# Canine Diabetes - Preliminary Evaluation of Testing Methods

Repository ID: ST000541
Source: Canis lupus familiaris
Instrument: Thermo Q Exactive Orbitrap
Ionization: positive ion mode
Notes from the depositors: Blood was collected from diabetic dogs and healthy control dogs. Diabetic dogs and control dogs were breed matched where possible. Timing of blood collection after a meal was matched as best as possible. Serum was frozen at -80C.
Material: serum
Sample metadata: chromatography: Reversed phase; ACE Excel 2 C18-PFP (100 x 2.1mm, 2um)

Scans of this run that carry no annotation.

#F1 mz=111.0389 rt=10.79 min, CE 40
MZ = [56.9650, 72.9372, 77.9986, 87.0040, 88.0043, 96.0095, 97.0095, 98.0073];
h = [17, 9, 8, 100, 39, 27, 77, 10];

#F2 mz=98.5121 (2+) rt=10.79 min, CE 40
MZ = [51.6871, 56.0499, 56.9651, 57.0450, 57.0531, 57.9168, 72.0447, 78.1977, 91.0487, 92.0821, 118.3112, 123.6783, 171.6957, 196.5584];
h = [12, 20, 51, 100, 19, 14, 22, 12, 11, 12, 12, 13, 12, 13];

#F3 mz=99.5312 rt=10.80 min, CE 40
MZ = [64.0774, 72.0442];
h = [76, 100];

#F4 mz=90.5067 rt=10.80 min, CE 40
MZ = [54.2391, 55.8018, 56.9650, 67.5098, 76.5152];
h = [20, 23, 100, 38, 53];

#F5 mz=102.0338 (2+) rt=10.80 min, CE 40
MZ = [56.9651, 58.5050, 59.0606, 60.0448, 61.0398, 67.5100, 76.5153, 79.0179, 85.5207, 88.0231, 97.0286];
h = [100, 4, 12, 78, 13, 38, 56, 25, 2, 34, 3];

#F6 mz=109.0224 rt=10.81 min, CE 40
MZ = [72.9370, 74.9977, 77.9986, 84.0029, 86.0067, 87.0040, 90.9480, 96.0092];
h = [4, 7, 4, 6, 9, 100, 3, 23];

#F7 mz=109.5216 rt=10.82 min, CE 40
MZ = [72.9371, 74.9976, 77.9985, 84.0028, 86.0066, 87.0040, 90.9477, 96.0095];
h = [6, 6, 5, 3, 5, 100, 3, 26];

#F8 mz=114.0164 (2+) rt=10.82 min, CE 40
MZ = [50.5162, 59.5213, 62.0240, 68.5266, 71.0291, 71.5294, 74.0600, 80.0344, 80.5349, 82.5371, 91.0010, 91.5425, 100.0244];
h = [3, 12, 3, 7, 100, 9, 5, 40, 2, 16, 3, 2, 2];

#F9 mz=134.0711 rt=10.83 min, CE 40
MZ = [71.0293, 89.0017, 90.0009, 91.0007, 92.0766, 98.0073, 99.0059, 100.0059, 108.0115, 119.9573, 120.9650, 121.9571, 134.0707];
h = [5, 9, 29, 9, 6, 27, 100, 28, 7, 20, 6, 8, 41];

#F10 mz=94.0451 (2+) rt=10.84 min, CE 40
MZ = [50.5162, 59.5213, 62.0242, 68.5266, 71.0291, 71.5297, 72.0280, 80.0344, 80.5350, 81.0330, 82.5371, 89.0396, 100.0244, 118.0353];
h = [3, 18, 4, 16, 100, 14, 7, 56, 8, 4, 9, 3, 5, 3];

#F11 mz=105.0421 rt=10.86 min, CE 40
MZ = [58.0655, 60.9580, 64.0159, 64.9549, 90.0198, 92.0827, 105.0446];
h = [21, 100, 92, 11, 18, 17, 97];

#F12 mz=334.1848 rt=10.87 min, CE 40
MZ = [54.2158, 61.4936, 61.4967, 74.7012, 154.6068, 212.7797];
h = [93, 87, 91, 92, 98, 100];

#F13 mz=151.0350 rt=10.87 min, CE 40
MZ = [87.0040, 88.0043, 91.0544, 97.0095, 100.0247, 105.0035, 106.0151, 115.9643, 118.0348, 122.0571, 123.0140, 128.0192, 133.9746, 146.0294];
h = [6, 74, 4, 100, 8, 8, 9, 16, 8, 4, 5, 9, 7, 6];

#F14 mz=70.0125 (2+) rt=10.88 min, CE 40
MZ = [85.5456, 90.9039];
h = [93, 100];

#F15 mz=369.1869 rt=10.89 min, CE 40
MZ = [124.0872, 125.9240, 149.1676, 162.9413, 171.9777, 190.0010, 206.8097, 258.2949, 277.7050];
h = [85, 45, 67, 100, 93, 71, 52, 52, 65];

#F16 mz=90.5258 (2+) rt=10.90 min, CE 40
MZ = [56.9650, 67.5100, 71.9061, 76.5152, 121.4671, 141.1707, 175.4194];
h = [100, 54, 49, 99, 43, 48, 46];

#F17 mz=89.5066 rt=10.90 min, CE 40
MZ = [55.0546, 56.9652, 72.0447, 72.0808];
h = [21, 100, 48, 83];

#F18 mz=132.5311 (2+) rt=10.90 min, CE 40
MZ = [69.0700, 76.5151, 86.0964, 88.0041, 89.0019, 97.0096, 98.0072, 99.5121, 100.5101, 106.0147, 107.0125, 115.9637, 117.9594, 135.9699];
h = [9, 10, 100, 41, 33, 69, 63, 11, 12, 9, 8, 15, 12, 9];

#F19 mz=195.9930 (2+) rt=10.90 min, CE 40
MZ = [50.9593, 51.9937, 54.2588, 55.8688, 68.1375, 72.9373, 91.1810, 113.9635, 131.9742, 149.9622, 155.9743, 160.9523, 290.9796];
h = [19, 19, 23, 22, 20, 47, 23, 86, 100, 28, 29, 24, 21];

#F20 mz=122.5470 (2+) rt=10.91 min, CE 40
MZ = [56.9650, 58.5048, 67.5100, 70.0126, 76.5152, 79.0179, 79.5197, 85.5206, 88.0231, 88.5249, 90.5258, 97.0285, 99.5310];
h = [79, 9, 38, 6, 37, 78, 3, 5, 100, 4, 5, 8, 5];

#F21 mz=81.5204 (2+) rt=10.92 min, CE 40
MZ = [52.3971, 54.0343, 56.9651, 61.8761];
h = [41, 100, 67, 44];

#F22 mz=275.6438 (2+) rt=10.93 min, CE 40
MZ = [132.5953, 146.0993, 167.2681, 237.0719, 312.2632, 319.2741, 337.9173, 462.2847];
h = [81, 79, 84, 96, 84, 100, 89, 96];

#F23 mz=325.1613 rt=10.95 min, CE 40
MZ = [62.9561, 63.0327, 121.1013, 123.0812];
h = [81, 76, 97, 100];

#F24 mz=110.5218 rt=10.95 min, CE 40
MZ = [56.9651, 62.9478, 72.9372, 74.9977, 77.9986, 87.0040, 88.0042, 90.9480, 96.0094, 97.0094, 106.0150];
h = [8, 2, 9, 5, 4, 100, 34, 2, 29, 33, 4];

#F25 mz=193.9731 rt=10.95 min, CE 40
MZ = [107.0491, 135.0434, 155.9741];
h = [14, 100, 15];

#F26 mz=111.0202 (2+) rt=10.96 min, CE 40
MZ = [56.9652, 72.9372, 76.5153, 85.5203, 87.0040, 88.0044, 96.0095, 97.0095, 98.0072, 98.5119, 113.9635, 115.9639, 131.9741, 133.9743];
h = [7, 7, 6, 15, 100, 50, 24, 60, 13, 7, 28, 22, 21, 8];

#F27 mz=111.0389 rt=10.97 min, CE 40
MZ = [56.9651, 64.9622, 72.9373, 77.9986, 87.0041, 88.0044, 89.0018, 96.0096, 97.0095, 98.0073, 106.0146];
h = [9, 4, 5, 5, 100, 48, 9, 31, 65, 9, 10];

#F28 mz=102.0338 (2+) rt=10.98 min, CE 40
MZ = [56.9651, 58.5048, 59.0607, 60.0448, 61.0398, 67.5100, 76.5151, 79.0179, 85.5204, 88.0231, 88.5247, 99.5317];
h = [100, 10, 16, 91, 14, 40, 52, 31, 3, 41, 2, 2];

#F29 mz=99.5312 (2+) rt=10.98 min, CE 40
MZ = [53.3124, 55.8237, 64.0320, 64.9658, 71.4697, 72.0442, 80.6795, 83.0128, 89.1891, 89.9183, 112.3410];
h = [62, 59, 58, 62, 54, 74, 53, 100, 57, 76, 61];

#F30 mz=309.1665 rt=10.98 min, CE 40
MZ = [72.4225, 80.6045, 90.6053, 121.5321, 214.5602, 226.2692, 244.6511, 292.9168];
h = [79, 82, 93, 80, 80, 92, 72, 100];

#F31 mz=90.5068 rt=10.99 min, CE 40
MZ = [56.2591, 56.9650, 58.7132, 59.7736, 60.3516, 60.9300, 62.3393, 76.5148];
h = [16, 100, 20, 18, 17, 18, 17, 28];

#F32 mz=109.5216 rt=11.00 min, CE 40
MZ = [71.9402, 72.9370, 74.9977, 77.9988, 84.0028, 86.0065, 87.0040, 90.9474, 96.0095];
h = [2, 6, 6, 5, 4, 5, 100, 3, 26];

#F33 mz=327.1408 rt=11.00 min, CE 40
MZ = [137.0575, 176.1124, 197.0794, 306.3657];
h = [100, 88, 87, 78];

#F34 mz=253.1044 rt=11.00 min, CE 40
MZ = [50.7058, 55.1715, 98.4024, 158.2804, 221.7506];
h = [100, 74, 74, 78, 73];

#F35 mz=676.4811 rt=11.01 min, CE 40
MZ = [59.0492, 60.9321, 101.0590, 227.0166, 297.6894, 342.2236, 368.2937];
h = [100, 47, 88, 46, 66, 57, 58];

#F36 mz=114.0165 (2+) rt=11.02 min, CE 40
MZ = [50.5161, 59.5213, 62.0239, 68.5266, 71.0291, 71.5297, 74.0600, 80.0344, 80.5351, 82.5370, 91.0011, 91.5424, 99.0060, 118.0349];
h = [2, 9, 4, 4, 100, 7, 4, 41, 4, 16, 4, 4, 3, 2];

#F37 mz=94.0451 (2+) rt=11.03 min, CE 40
MZ = [50.5162, 59.5213, 62.0240, 68.5266, 71.0292, 71.5297, 72.0280, 80.0346, 80.5353, 81.0331, 82.5371, 91.5424, 100.0244, 118.0348];
h = [3, 23, 4, 14, 100, 14, 7, 49, 7, 4, 10, 3, 4, 3];

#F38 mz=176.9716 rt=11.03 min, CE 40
MZ = [55.9345, 64.7584, 168.6410];
h = [100, 81, 82];

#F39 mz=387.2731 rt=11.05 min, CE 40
MZ = [55.0546, 67.0544, 81.0701, 93.0696, 95.0855, 201.1229, 282.7728, 373.3514, 387.2712];
h = [60, 100, 77, 84, 65, 55, 51, 73, 65];

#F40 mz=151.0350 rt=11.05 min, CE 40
MZ = [56.9651, 87.0040, 88.0041, 91.0541, 97.0096, 100.0243, 105.0032, 106.0150, 115.9639, 116.9722, 118.0347, 128.0192, 133.9745, 146.0291];
h = [3, 4, 60, 4, 100, 12, 11, 6, 23, 5, 5, 12, 7, 6];

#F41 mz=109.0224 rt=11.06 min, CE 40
MZ = [72.9371, 74.9977, 77.9989, 84.0030, 86.0064, 87.0039, 90.9480, 95.0118, 96.0093, 98.0138];
h = [5, 9, 4, 5, 12, 100, 3, 3, 22, 3];

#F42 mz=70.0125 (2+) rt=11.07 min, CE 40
MZ = [112.8311];
h = [100];

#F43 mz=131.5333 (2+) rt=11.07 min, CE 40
MZ = [76.5151, 85.5204, 87.0040, 88.0043, 89.0021, 97.0096, 98.0072, 99.5121, 100.5100, 106.0146, 108.5174, 115.9638, 116.9719, 133.9744];
h = [11, 9, 17, 59, 13, 100, 25, 21, 6, 14, 10, 18, 8, 16];

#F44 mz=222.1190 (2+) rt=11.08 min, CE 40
MZ = [51.7119, 71.9651, 120.1218, 139.9641, 143.8184, 158.9727, 176.9820, 225.0428, 235.1220, 283.2313, 287.4295, 331.7632, 357.4218, 403.9615];
h = [26, 32, 23, 30, 27, 31, 27, 100, 28, 27, 23, 22, 25, 24];

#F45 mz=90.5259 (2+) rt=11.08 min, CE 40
MZ = [52.0305, 56.9650, 58.2243, 69.5098, 105.0988, 120.8805, 131.7108];
h = [24, 100, 20, 23, 23, 20, 26];

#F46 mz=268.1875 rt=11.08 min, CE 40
MZ = [59.8459, 62.0722, 69.7931, 89.6456, 95.1927, 101.2872, 103.6783, 250.1750, 259.7030, 268.1878];
h = [41, 40, 40, 42, 49, 43, 47, 56, 44, 100];

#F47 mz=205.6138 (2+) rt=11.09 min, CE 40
MZ = [52.1316, 70.5197, 79.8380, 107.0602, 110.4681, 119.7688, 362.2209];
h = [71, 77, 92, 100, 81, 70, 83];

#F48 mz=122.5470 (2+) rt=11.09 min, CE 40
MZ = [56.9651, 58.5049, 67.5100, 70.0126, 76.5153, 79.0179, 79.5199, 85.5206, 88.0232, 88.5251, 90.5259, 97.0285, 99.5312];
h = [84, 11, 40, 9, 37, 87, 3, 4, 100, 4, 5, 8, 6];

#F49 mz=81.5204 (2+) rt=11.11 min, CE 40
MZ = [54.0341, 56.9652, 101.1115];
h = [100, 22, 21];

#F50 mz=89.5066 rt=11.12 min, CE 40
MZ = [55.0546, 56.9651, 72.0445, 72.0808];
h = [17, 67, 17, 100];

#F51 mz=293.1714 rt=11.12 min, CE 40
MZ = [107.0486, 207.9020, 284.9322, 293.1718];
h = [67, 85, 69, 100];

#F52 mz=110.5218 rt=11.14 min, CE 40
MZ = [56.9651, 60.9125, 72.9373, 87.0039, 88.0042, 88.0232, 90.9478, 96.0095, 97.0095];
h = [4, 3, 14, 100, 29, 4, 5, 35, 51];

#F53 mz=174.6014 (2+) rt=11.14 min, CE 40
MZ = [61.5812, 61.7803, 84.9601, 92.9035, 92.9496, 106.3533, 136.5801, 145.5863, 151.9404, 248.1166, 333.7184];
h = [52, 45, 100, 60, 41, 43, 49, 51, 43, 44, 50];

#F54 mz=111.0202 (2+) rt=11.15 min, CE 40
MZ = [56.9649, 76.5151, 85.5201, 87.0041, 88.0044, 89.0021, 96.0093, 97.0096, 98.0073, 113.9634, 115.9638, 117.9594, 131.9740, 133.9745];
h = [11, 24, 21, 99, 53, 9, 42, 100, 23, 42, 24, 10, 10, 9];

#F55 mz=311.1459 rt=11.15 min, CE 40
MZ = [149.0045, 229.0249, 252.8410];
h = [92, 100, 99];

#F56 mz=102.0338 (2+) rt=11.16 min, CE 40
MZ = [56.9651, 58.5048, 59.0606, 60.0448, 61.0398, 61.0479, 67.5100, 70.0126, 76.5151, 79.0180, 85.5204, 88.0231, 97.0285, 186.4795];
h = [100, 9, 17, 99, 23, 3, 44, 3, 54, 31, 8, 30, 3, 2];

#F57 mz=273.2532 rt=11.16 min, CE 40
MZ = [73.7024, 131.0122, 141.2075, 196.5757];
h = [96, 100, 81, 85];

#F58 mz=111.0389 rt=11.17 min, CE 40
MZ = [50.0773, 56.9650, 72.9372, 87.0039, 88.0043, 89.0019, 96.0095, 97.0098, 98.0070, 106.0142];
h = [3, 8, 5, 100, 48, 8, 24, 59, 6, 5];

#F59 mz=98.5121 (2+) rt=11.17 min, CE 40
MZ = [53.3199, 53.7706, 55.0544, 56.0499, 56.9651, 57.0450, 57.0532, 58.0654, 72.0445, 87.0047, 92.0769, 119.1248, 123.1732];
h = [8, 8, 11, 18, 35, 100, 22, 9, 18, 11, 9, 9, 9];

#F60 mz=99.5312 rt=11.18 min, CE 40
MZ = [61.9771, 83.0129, 83.9160];
h = [52, 100, 51];
